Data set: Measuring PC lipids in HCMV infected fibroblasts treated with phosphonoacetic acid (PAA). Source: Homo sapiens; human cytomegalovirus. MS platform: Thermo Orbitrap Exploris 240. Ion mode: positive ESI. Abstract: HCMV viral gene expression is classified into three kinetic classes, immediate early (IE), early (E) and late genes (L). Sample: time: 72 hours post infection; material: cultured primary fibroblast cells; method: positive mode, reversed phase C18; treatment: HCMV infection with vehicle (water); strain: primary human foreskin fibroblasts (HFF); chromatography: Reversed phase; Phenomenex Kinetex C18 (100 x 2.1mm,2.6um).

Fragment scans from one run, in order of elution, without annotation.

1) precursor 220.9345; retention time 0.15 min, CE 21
74.094 35
84.924 37
90.977 100
119.017 35
139.852 36
161.097 43
183.088 37

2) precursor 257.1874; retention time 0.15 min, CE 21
105.920 11
130.831 9
203.085 100
257.188 96

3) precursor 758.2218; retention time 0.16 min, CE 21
149.045 9
221.084 8
281.051 19
299.062 26
355.071 14
359.029 13
415.035 14
429.088 10
503.107 11
758.222 100

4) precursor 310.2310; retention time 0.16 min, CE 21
78.981 21
102.128 18
125.107 31
207.186 46
310.230 100

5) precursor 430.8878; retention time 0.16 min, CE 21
89.886 35
98.984 70
158.964 100
159.112 39
185.150 38
208.953 47
248.975 39
394.405 37
430.886 46

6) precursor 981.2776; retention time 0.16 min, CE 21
116.084 92
122.005 80
128.026 97
178.881 82
244.280 82
271.004 100
603.625 79
690.911 87
937.065 98

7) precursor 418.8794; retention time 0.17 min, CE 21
55.545 80
56.975 76
122.105 89
128.383 75
158.786 84
164.619 100
358.235 74
407.614 97

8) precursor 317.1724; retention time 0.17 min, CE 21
66.073 19
70.076 18
102.128 100
317.172 47

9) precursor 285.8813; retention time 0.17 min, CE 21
167.204 100
214.850 90
242.980 99
273.225 95

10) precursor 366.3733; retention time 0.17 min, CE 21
59.929 26
69.975 24
137.915 24
148.885 25
178.987 27
259.116 31
271.077 26
305.852 28
352.132 30
366.372 100

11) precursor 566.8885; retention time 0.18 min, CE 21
62.797 17
77.696 20
92.700 20
113.651 19
203.085 100
246.508 19
253.077 20

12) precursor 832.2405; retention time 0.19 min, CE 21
203.085 33
221.085 10
225.043 10
239.094 12
281.051 8
299.061 17
351.411 7
355.070 76
415.037 9
832.240 100

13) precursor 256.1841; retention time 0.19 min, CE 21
60.949 2
74.930 1
100.930 1
100.984 1
194.009 11
216.155 2
256.184 100

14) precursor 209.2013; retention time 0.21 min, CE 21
149.024 2
164.000 2
203.086 11
209.201 100

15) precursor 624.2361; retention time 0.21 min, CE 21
125.146 50
150.073 45
221.084 100
225.043 58
239.095 86
274.113 47
295.104 61
333.238 42
369.122 99
624.237 89

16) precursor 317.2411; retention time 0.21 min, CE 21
54.711 39
88.265 32
88.742 32
97.888 36
102.128 100
143.492 31
150.564 39
164.353 39
237.419 32

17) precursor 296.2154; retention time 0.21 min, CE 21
51.049 7
90.977 29
111.844 7
125.107 19
201.870 7
203.086 35
207.186 52
296.216 100

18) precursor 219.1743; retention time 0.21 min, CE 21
81.114 6
94.988 5
106.975 6
142.825 6
219.174 100

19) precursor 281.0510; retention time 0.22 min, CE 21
54.995 17
95.103 17
152.903 17
167.796 15
196.911 18
203.085 100
281.051 23

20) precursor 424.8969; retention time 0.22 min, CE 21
56.961 37
103.019 34
158.964 100
310.280 36
348.411 37
365.191 48
424.896 76

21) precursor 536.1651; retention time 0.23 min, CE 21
144.934 15
203.085 100
215.159 15
299.062 28
326.768 14
344.975 16
457.718 13
536.166 46

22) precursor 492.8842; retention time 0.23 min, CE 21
102.128 100
158.964 22
255.165 9
256.036 11
261.956 9
284.057 10
375.043 10

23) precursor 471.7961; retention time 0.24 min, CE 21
64.908 13
149.960 14
203.086 100
241.804 14

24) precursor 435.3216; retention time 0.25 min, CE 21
50.490 12
54.743 12
60.714 14
66.428 12
90.432 13
129.473 12
140.934 13
170.550 15
203.086 100
306.302 12

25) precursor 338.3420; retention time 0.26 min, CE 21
90.895 13
139.956 11
308.064 13
338.342 100

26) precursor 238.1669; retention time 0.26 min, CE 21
71.942 8
76.896 7
131.086 17
132.089 19
173.139 8
181.854 7
194.030 7
203.085 54
238.167 100

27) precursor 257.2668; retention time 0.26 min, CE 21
203.085 70
257.267 100

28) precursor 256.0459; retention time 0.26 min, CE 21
59.966 10
65.943 9
70.922 9
194.010 53
256.046 100

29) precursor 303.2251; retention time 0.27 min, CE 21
68.940 48
74.157 49
91.150 45
102.128 100
108.495 52
131.312 56
270.827 56

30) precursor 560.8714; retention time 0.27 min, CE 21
158.964 24
175.029 13
203.086 100
292.076 17
509.751 14
529.451 14

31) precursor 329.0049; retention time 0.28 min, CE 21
66.350 17
68.641 18
75.028 18
81.460 16
90.348 17
108.633 14
203.085 100
213.320 17

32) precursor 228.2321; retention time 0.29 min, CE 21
55.036 7
150.168 7
158.933 6
196.795 6
203.085 36
228.232 100

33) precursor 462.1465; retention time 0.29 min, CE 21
71.910 100
147.144 69
239.773 70
299.947 69

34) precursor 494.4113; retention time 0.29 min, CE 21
69.970 100
99.001 100
136.887 96
163.040 88

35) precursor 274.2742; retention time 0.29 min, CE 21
66.910 14
85.100 14
101.975 14
121.868 16
200.014 15
274.274 100

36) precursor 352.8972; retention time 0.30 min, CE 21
52.071 81
53.273 94
53.544 79
58.881 78
91.991 100
113.362 84
140.443 85
314.872 84

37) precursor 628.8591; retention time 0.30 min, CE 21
67.951 81
86.889 100
193.943 81
288.799 100
354.348 97
377.421 85
478.374 88

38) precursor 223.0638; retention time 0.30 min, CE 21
52.906 12
57.070 15
75.108 12
97.110 13
149.024 16
198.969 14
223.064 100

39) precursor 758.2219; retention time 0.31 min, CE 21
149.045 11
203.085 17
281.051 14
299.062 30
355.070 13
359.028 14
415.038 16
429.089 16
503.107 10
758.222 100

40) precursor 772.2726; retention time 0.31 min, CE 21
82.902 47
196.008 46
221.085 55
225.042 53
281.049 46
387.780 47
444.788 54
579.114 49
686.286 54
772.276 100

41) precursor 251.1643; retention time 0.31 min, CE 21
135.028 22
168.029 17
223.076 25
251.164 100

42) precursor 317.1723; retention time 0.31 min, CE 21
56.942 20
63.058 16
102.128 42
179.885 15
202.078 100
213.271 15
228.229 15
260.965 16
311.301 16
317.172 32

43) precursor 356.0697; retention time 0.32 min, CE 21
90.976 16
158.964 22
172.073 16
188.997 17
202.078 100
220.934 15
356.070 54

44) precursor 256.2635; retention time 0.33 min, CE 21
185.014 1
194.010 11
202.078 10
203.085 3
256.263 100

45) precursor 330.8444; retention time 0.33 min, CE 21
54.915 15
97.952 15
117.091 14
144.854 16
168.043 15
202.078 100
206.094 19
207.935 19
224.218 17
261.804 15

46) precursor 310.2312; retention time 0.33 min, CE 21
77.103 15
90.976 18
104.962 24
125.107 28
144.003 15
202.078 100
207.186 45
310.230 91

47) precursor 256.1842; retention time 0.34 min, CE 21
66.963 2
175.803 1
194.009 14
202.078 10
204.221 2
256.184 100

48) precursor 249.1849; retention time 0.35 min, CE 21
73.982 17
127.005 18
138.116 15
154.863 17
202.078 100
203.086 28
249.184 83

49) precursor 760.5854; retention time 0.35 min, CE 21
149.045 39
184.073 48
202.078 100
281.052 60
299.062 98
300.062 54
301.059 32
357.068 34
417.034 29
505.105 42

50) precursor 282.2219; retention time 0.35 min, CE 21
90.977 22
95.922 17
95.953 15
148.835 16
150.971 18
187.876 19
202.078 92
203.085 22
228.991 17
282.221 100

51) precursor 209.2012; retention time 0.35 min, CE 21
195.148 2
209.201 100

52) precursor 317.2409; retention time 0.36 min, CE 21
102.128 39
181.075 13
203.085 100

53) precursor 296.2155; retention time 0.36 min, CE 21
90.977 16
101.099 6
125.107 20
133.892 7
203.085 49
207.186 44
233.198 6
245.197 6
288.786 6
296.215 100

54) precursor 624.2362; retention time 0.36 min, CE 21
203.085 100
221.085 23
239.095 12
325.001 12
613.759 12
624.236 39

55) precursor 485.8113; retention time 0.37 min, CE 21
70.944 83
103.016 100
146.957 75
346.995 81

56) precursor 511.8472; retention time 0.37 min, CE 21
105.019 79
156.391 79
240.479 100
500.646 93

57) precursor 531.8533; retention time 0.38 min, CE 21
327.720 86
375.171 91
421.425 95
482.357 100

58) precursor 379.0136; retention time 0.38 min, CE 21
85.942 55
165.130 54
183.923 58
269.010 56
379.015 100

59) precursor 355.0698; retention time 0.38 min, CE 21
51.032 7
73.047 15
118.029 8
124.112 9
203.085 74
226.957 8
285.009 17
320.091 8
324.195 8
355.070 100

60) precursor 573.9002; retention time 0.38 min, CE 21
131.144 87
205.987 79
308.725 92
528.032 100
